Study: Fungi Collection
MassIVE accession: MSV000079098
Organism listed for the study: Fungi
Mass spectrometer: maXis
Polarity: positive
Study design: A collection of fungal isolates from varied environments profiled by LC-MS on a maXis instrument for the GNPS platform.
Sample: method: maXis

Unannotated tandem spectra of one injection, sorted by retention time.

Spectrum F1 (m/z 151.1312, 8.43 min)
[91.0538=31  107.0701=38  120.0823=119  121.0912=39  134.0961=289  135.1044=999  136.1066=100  151.1299=247]

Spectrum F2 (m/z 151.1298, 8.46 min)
[120.0796=98  134.0954=385  135.1039=999  136.1062=153  151.1301=293]

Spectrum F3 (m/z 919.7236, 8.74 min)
[264.2389=325  318.2098=209  319.2351=200  522.4090=212  602.5076=428  603.5222=222  617.5469=215  620.5227=206  637.4749=272  639.4797=381  640.4800=353  641.5054=209  677.9590=259  789.9410=237  790.0121=453  917.7092=790  919.7294=999]

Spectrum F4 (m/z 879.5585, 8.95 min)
[217.1042=999  218.1109=106  572.4648=54]

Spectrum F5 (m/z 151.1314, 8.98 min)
[120.0830=59  134.0971=414  135.1053=999  136.1071=120  151.1319=220]

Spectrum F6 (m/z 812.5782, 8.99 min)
[134.0882=102  135.1052=81  139.8710=59  150.1278=999  151.1337=102  209.0883=45  809.6320=91  810.5134=40  810.6326=52]

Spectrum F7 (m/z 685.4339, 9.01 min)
[252.2563=999  282.2800=949  300.2790=533  683.3645=666]

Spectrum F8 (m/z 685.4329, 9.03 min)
[282.2688=30  496.2408=48  666.6258=31  667.6379=42  683.5274=33  685.4337=999]

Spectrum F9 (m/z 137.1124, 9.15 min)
[103.0551=83  106.0597=158  120.0817=326  121.0884=999  122.0862=147  134.0934=78  135.1034=259  137.1145=338]

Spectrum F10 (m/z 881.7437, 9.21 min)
[216.0876=40  217.1040=999  218.1090=222  597.5014=35  599.4872=37  879.6532=81  879.7150=83  879.7385=87]

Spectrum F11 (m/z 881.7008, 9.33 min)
[201.1646=60  217.1044=999  218.1061=188  219.0963=97  469.3700=103  599.4806=55  878.7134=53  879.7410=85  881.7110=121]

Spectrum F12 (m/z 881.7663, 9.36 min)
[95.0848=90  164.1875=77  197.0724=67  217.1037=999  218.1031=219  613.4826=84  878.4233=54  878.6948=62  879.6985=73  879.7437=62  881.7666=71]

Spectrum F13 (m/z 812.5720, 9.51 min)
[134.0974=52  135.1147=67  150.1280=999  151.1345=216  810.5944=81]

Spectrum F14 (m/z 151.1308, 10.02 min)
[104.0511=32  110.0094=154  111.0106=43  112.0013=83  120.0815=103  121.0787=51  128.0204=78  134.0970=440  135.1047=999  136.1084=199  136.9863=39  148.1088=31  151.1319=323]

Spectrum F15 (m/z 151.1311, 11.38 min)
[106.0694=91  109.0154=73  120.0789=299  121.0898=69  134.0939=390  135.1028=999  136.1074=191  137.1078=58]

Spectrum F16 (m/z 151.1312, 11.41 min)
[119.0723=76  120.0781=122  134.0963=448  135.1037=999  136.1063=95  137.0925=88  138.0068=90  139.0103=85  151.1308=342]

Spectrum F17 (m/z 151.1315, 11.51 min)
[103.0571=175  120.0830=347  122.0859=85  134.0959=890  135.1056=999  136.1054=137  151.1290=651]

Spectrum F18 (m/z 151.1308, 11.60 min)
[48.9515=61  74.0763=61  94.0695=51  120.0815=208  134.0984=584  135.1040=999  136.1067=198  148.1079=47  151.1326=245]

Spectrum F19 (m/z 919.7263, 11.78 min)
[319.2285=446  565.9683=446  637.4858=659  677.9533=546  789.9098=560  789.9515=812  789.9964=999  916.6680=466  917.6663=460  917.7242=580]

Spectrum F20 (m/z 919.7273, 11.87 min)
[319.2143=459  335.2520=992  617.5214=474  638.4640=547  915.6072=605  916.6884=846  917.7297=999]

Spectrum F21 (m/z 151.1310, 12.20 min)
[120.0818=70  121.0861=50  122.0989=30  134.0974=479  135.1053=999  136.1086=161  151.1313=226]

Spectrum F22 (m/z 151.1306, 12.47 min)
[110.0100=75  110.1093=119  112.9531=112  120.0824=85  128.0134=87  132.0013=86  134.0950=374  135.1039=999  136.1096=181  151.1302=281]
